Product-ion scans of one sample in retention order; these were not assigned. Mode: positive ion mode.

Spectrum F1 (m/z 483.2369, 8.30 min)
(142.939,85), (144.935,6), (160.945,3), (329.242,6), (480.322,4), (481.325,3), (483.236,100)

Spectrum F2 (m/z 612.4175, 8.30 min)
(371.235,1), (389.260,1), (425.401,2), (447.293,1), (483.240,2), (484.227,1), (612.415,100)

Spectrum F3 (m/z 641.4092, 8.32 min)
(301.215,2), (461.331,1), (638.372,3), (639.393,37), (641.407,100)

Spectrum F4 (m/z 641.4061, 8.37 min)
(134.057,1), (556.362,2), (560.364,1), (638.388,1), (639.392,19), (641.409,100)

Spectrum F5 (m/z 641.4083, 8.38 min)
(134.057,2), (560.358,1), (638.388,2), (639.394,13), (641.409,100)

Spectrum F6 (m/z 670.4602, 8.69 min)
(184.074,3), (279.266,3), (311.256,6), (505.343,5), (670.461,100)

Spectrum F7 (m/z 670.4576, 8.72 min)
(184.072,2), (226.956,1), (311.256,4), (622.028,3), (644.752,2), (670.459,100)

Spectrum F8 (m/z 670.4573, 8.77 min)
(117.093,1), (158.965,1), (226.950,1), (311.261,7), (447.294,2), (505.341,1), (670.459,100)

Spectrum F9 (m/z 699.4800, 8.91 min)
(86.097,5), (184.074,100), (226.952,10), (279.266,3), (311.260,6), (696.488,8), (699.480,77)

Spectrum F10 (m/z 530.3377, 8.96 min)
(527.396,36), (528.326,19), (528.388,9), (530.340,100)

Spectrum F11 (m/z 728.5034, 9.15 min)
(146.980,7), (184.073,15), (361.277,9), (362.278,10), (542.491,5), (544.509,7), (585.523,35), (586.528,13), (668.503,10), (728.501,100)

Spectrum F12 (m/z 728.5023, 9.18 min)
(146.983,8), (184.074,14), (330.282,3), (361.273,3), (362.279,8), (544.506,6), (585.526,28), (586.528,11), (668.499,9), (728.501,100)

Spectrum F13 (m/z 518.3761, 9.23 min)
(249.066,3), (305.129,20), (361.194,100), (362.198,25), (363.202,3), (417.257,61), (418.260,17), (451.375,5), (473.320,27), (474.324,10)

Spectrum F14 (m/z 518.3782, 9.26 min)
(305.130,33), (306.135,5), (361.145,5), (361.194,100), (362.197,25), (417.258,60), (418.261,21), (451.378,4), (473.317,27), (474.321,8)

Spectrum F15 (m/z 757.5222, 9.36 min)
(146.982,22), (184.075,33), (226.953,6), (549.487,6), (571.477,17), (572.474,5), (695.463,13), (754.539,19), (755.541,7), (757.520,100)

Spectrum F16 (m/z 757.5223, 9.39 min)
(146.982,24), (184.073,27), (226.950,5), (549.486,11), (571.471,12), (695.462,9), (696.470,7), (754.537,18), (755.539,8), (757.522,100)

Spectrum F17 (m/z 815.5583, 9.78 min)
(158.963,5), (164.009,6), (184.074,100), (208.000,24), (226.952,11), (528.248,7), (605.557,6), (812.522,35), (813.528,17), (815.563,62)

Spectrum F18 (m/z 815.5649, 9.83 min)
(120.965,3), (184.074,100), (185.078,4), (207.999,21), (216.921,4), (226.952,15), (675.528,4), (812.522,39), (813.526,24), (815.562,83)

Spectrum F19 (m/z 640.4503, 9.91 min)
(158.963,10), (200.952,7), (226.954,10), (252.873,6), (265.960,7), (283.268,6), (311.297,5), (638.756,8), (640.448,100)

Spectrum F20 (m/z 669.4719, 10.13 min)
(90.977,11), (129.985,5), (158.966,19), (197.978,5), (216.926,6), (226.953,62), (265.962,12), (669.472,100)

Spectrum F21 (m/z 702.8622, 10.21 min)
(90.977,8), (129.988,5), (158.965,28), (184.075,11), (216.921,5), (226.952,100), (265.962,10), (294.942,5), (362.928,16)

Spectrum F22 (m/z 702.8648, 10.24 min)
(90.977,4), (158.964,26), (184.075,8), (216.923,7), (226.953,100), (265.965,12), (294.938,4), (362.925,11), (430.917,5)

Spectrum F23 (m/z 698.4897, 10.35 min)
(90.975,5), (129.989,7), (158.964,18), (216.924,11), (218.921,6), (226.952,80), (255.927,5), (265.964,5), (362.925,8), (698.493,100)

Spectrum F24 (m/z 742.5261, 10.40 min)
(226.953,30), (255.232,44), (265.964,21), (283.264,100), (284.270,20), (311.296,32), (340.322,36), (368.355,21), (603.535,25), (742.526,79)

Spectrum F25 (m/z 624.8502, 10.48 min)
(477.991,4), (540.007,10), (558.015,4), (622.030,100), (623.034,17)

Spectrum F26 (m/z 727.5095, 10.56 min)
(90.978,11), (158.965,30), (216.925,45), (226.952,76), (265.965,22), (320.869,10), (352.901,11), (648.557,47), (649.557,15), (727.511,100)

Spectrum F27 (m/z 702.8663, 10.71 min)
(90.975,5), (129.987,4), (158.965,24), (226.953,100), (227.957,6), (265.966,5), (294.940,8), (362.928,12), (430.916,5)

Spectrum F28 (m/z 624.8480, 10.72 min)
(216.924,3), (226.952,5), (477.989,4), (540.007,10), (558.017,3), (622.031,100), (623.033,15)

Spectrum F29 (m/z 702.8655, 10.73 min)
(90.977,8), (129.990,7), (158.964,30), (216.925,5), (226.952,100), (227.955,6), (265.964,8), (294.941,5), (362.925,19), (430.912,5)

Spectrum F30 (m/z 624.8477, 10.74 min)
(216.923,3), (226.952,6), (477.991,4), (540.008,11), (558.019,3), (622.031,100), (623.034,14)

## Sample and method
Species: Mus musculus
MS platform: impact
Preparation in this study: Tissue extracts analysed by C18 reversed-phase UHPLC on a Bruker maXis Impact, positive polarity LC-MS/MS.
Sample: treatment: Candida colonization; method: C18 RP-UHPLC positive maXis Impact; material: vagina
Keywords: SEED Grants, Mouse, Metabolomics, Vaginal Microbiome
